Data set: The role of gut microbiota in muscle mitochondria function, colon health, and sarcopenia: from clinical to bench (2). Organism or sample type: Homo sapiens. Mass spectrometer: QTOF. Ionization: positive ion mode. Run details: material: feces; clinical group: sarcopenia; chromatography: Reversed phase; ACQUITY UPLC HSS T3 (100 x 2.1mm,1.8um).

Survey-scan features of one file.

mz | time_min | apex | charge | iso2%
288.2 | 2.24 | 1.1e3 | - | -
276.1 | 2.24 | 7.2e2 | - | -
222.1 | 2.24 | 6.8e2 | - | -
184.1 | 2.24 | 4.0e2 | - | -
363.2 | 2.25 | 1.7e3 | - | -
188.1 | 2.25 | 1.2e3 | - | -
245.1 | 2.25 | 8.8e2 | - | -
346.2 | 2.25 | 5.7e2 | - | -
81.1 | 2.25 | 4.0e2 | - | -
271.1 | 2.25 | 3.9e2 | - | -
185.1 | 2.25 | 2.3e3 | - | -
116.1 | 2.25 | 1.2e3 | - | -
126.1 | 2.25 | 1.2e3 | - | -
207.1 | 2.25 | 1.1e3 | - | -
302.2 | 2.25 | 7.3e2 | - | -
250.1 | 2.25 | 4.9e2 | - | -
358.2 | 2.25 | 4.7e2 | - | -
333.2 | 2.25 | 4.6e2 | - | -
295.2 | 2.25 | 4.5e2 | - | -
334.2 | 2.25 | 4.1e2 | - | -
452.1 | 2.26 | 8.6e2 | - | -
223.1 | 2.26 | 4.3e2 | - | -
127.0 | 2.26 | 4.2e2 | - | -
296.2 | 2.26 | 2.7e2 | - | -
245.1 | 2.27 | 5.7e2 | - | -
162.1 | 2.27 | 3.7e2 | - | -
524.2 | 2.27 | 3.7e2 | - | -
390.2 | 2.27 | 3.6e2 | - | -
173.1 | 2.28 | 1.1e3 | - | -
225.1 | 2.28 | 9.4e2 | - | -
368.1 | 2.28 | 5.1e2 | - | -
263.1 | 2.28 | 3.2e2 | - | -
259.2 | 2.29 | 1.7e3 | - | -
57.0 | 2.29 | 4.3e2 | - | -
235.1 | 2.29 | 4.3e2 | - | -
122.1 | 2.30 | 7.9e2 | - | -
105.1 | 2.30 | 2.2e3 | - | -
253.1 | 2.30 | 8.4e2 | - | -
181.1 | 2.30 | 8.0e2 | - | -
260.2 | 2.30 | 7.3e2 | - | -
138.1 | 2.30 | 6.6e2 | - | -
182.1 | 2.30 | 6.3e2 | - | -
84.1 | 2.30 | 6.1e2 | - | -
216.1 | 2.30 | 5.9e2 | - | -
142.1 | 2.30 | 4.9e2 | - | -
221.1 | 2.30 | 4.3e2 | - | -
318.2 | 2.30 | 4.1e2 | - | -
251.1 | 2.31 | 4.4e2 | - | -
77.0 | 2.31 | 3.2e2 | - | -
90.1 | 2.31 | 3.1e2 | - | -
192.1 | 2.32 | 5.7e2 | - | -
160.1 | 2.32 | 4.1e2 | - | -
146.1 | 2.33 | 1.2e3 | - | -
332.2 | 2.33 | 6.0e2 | - | -
314.1 | 2.33 | 5.0e2 | - | -
268.2 | 2.33 | 4.9e2 | - | -
310.2 | 2.33 | 4.5e2 | - | -
127.1 | 2.33 | 3.8e2 | - | -
187.2 | 2.34 | 1.4e3 | - | -
150.1 | 2.34 | 1.3e3 | - | -
210.2 | 2.34 | 1.1e3 | - | -
203.1 | 2.34 | 7.9e2 | - | -
238.2 | 2.34 | 7.6e2 | - | -
153.1 | 2.34 | 6.0e2 | - | -
368.2 | 2.34 | 5.6e2 | - | -
322.2 | 2.34 | 4.7e2 | - | -
220.1 | 2.35 | 1.1e3 | - | -
255.1 | 2.35 | 1.0e3 | - | -
341.0 | 2.35 | 8.6e2 | - | -
242.1 | 2.35 | 4.1e2 | - | -
250.1 | 2.35 | 3.5e2 | - | -
245.2 | 2.35 | 1.6e3 | - | -
191.1 | 2.35 | 1.3e3 | - | -
407.2 | 2.35 | 7.9e2 | - | -
322.2 | 2.35 | 5.7e2 | - | -
218.1 | 2.35 | 5.7e2 | - | -
81.1 | 2.35 | 4.2e2 | - | -
164.1 | 2.35 | 3.9e2 | - | -
151.1 | 2.35 | 3.9e2 | - | -
163.1 | 2.35 | 3.6e2 | - | -
287.2 | 2.36 | 9.5e2 | - | -
295.2 | 2.36 | 6.4e2 | - | -
136.9 | 2.36 | 3.3e2 | - | -
146.1 | 2.37 | 2.2e3 | 1 | 15
132.1 | 2.37 | 1.1e3 | - | -
267.1 | 2.37 | 1.1e3 | - | -
155.1 | 2.37 | 6.1e2 | - | -
226.1 | 2.37 | 4.5e2 | - | -
390.2 | 2.37 | 3.8e2 | - | -
232.1 | 2.37 | 3.3e2 | - | -
277.1 | 2.38 | 1.8e3 | - | -
159.1 | 2.38 | 1.6e3 | - | -
130.1 | 2.38 | 1.2e3 | - | -
144.1 | 2.38 | 1.1e3 | - | -
118.1 | 2.38 | 1.0e3 | - | -
227.1 | 2.38 | 6.8e2 | - | -
89.1 | 2.38 | 5.3e2 | - | -
133.1 | 2.38 | 5.2e2 | - | -
143.1 | 2.38 | 5.1e2 | - | -
243.0 | 2.38 | 4.7e2 | - | -
